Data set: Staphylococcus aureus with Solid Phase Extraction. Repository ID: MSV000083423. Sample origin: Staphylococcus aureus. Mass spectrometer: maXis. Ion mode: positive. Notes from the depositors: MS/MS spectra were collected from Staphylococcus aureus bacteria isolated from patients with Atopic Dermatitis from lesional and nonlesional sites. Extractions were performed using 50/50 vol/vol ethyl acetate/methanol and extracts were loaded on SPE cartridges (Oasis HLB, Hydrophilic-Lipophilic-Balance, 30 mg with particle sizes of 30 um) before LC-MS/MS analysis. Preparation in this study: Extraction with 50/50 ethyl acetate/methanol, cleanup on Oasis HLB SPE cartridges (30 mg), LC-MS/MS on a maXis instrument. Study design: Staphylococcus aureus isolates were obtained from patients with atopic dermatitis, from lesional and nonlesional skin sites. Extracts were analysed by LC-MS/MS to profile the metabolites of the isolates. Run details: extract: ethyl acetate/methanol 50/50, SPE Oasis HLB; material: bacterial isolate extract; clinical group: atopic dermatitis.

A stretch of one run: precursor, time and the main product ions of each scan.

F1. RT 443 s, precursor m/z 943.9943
m/z	I(rel)
943.990	100.00
87.040	24.80
287.148	23.21
425.123	23.21
451.196	17.20
612.843	14.79
631.409	14.79
839.747	12.81
588.175	12.40
604.526	10.80
635.955	9.60
791.893	9.20
500.412	8.80
412.663	7.60
679.452	7.20
308.916	4.40

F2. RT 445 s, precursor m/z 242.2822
m/z	I(rel)
242.284	100.00
242.076	18.38
242.170	14.76

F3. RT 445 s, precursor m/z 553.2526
m/z	I(rel)
553.256	100.00
357.023	10.85
370.850	10.85
240.115	10.41
166.940	9.76
205.107	9.76
551.503	8.46
304.821	8.03
544.938	6.51
485.114	5.42
507.874	5.42
373.799	4.34
363.278	4.12
119.084	3.04
220.127	2.60
249.928	2.60

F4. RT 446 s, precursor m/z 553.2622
m/z	I(rel)
198.846	100.00
129.053	93.19
427.295	91.51
551.627	83.03
365.181	79.63
217.070	76.27
499.432	74.54
405.269	71.19
166.947	64.38
247.910	55.90
387.032	55.90
414.195	55.90
496.059	54.22
496.998	42.35
535.735	30.51
546.695	18.64

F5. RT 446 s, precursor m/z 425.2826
m/z	I(rel)
425.285	100.00
132.084	68.46
327.304	59.77
218.921	56.54
391.351	36.96

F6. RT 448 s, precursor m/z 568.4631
m/z	I(rel)
368.349	100.00
311.299	59.34
299.307	43.84
548.353	38.05
565.526	34.18
394.360	32.89
565.572	30.95
240.115	27.08
376.820	25.16
394.334	22.57
273.135	21.92
370.339	20.64
203.158	16.12
351.020	12.26
369.926	7.10

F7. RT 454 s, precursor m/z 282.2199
m/z	I(rel)
282.220	100.00
121.105	9.27

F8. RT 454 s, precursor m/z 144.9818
m/z	I(rel)
144.980	100.00
121.967	57.71
103.956	10.52
104.005	7.24
121.937	6.68
131.963	6.56
122.970	5.09

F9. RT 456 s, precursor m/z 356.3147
m/z	I(rel)
90.055	100.00
354.319	71.63
313.292	26.34
291.247	22.63
331.296	22.30
125.129	20.61
301.206	19.93
250.112	15.88
338.301	14.53
185.877	13.51
267.268	13.51
350.316	12.84
314.291	11.82
333.318	11.49
329.280	10.81
215.006	7.77
209.226	6.42
327.182	4.39

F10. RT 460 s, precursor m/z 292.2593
m/z	I(rel)
292.261	100.00
292.225	30.08
291.233	23.45
292.137	15.04

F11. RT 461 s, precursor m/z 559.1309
m/z	I(rel)
559.130	100.00
292.264	17.50
403.191	10.19
247.167	10.00
87.041	9.81
489.130	9.61
133.082	9.42
377.208	9.23
520.878	8.84
208.025	7.89
225.077	7.12
356.066	6.73
419.013	6.15
447.823	5.77
371.093	3.65

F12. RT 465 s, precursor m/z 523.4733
m/z	I(rel)
523.474	100.00
255.115	16.80
352.218	14.04
203.981	13.54
123.122	12.54
327.237	11.78
407.329	10.03
519.530	6.27
231.145	5.26
521.083	3.01
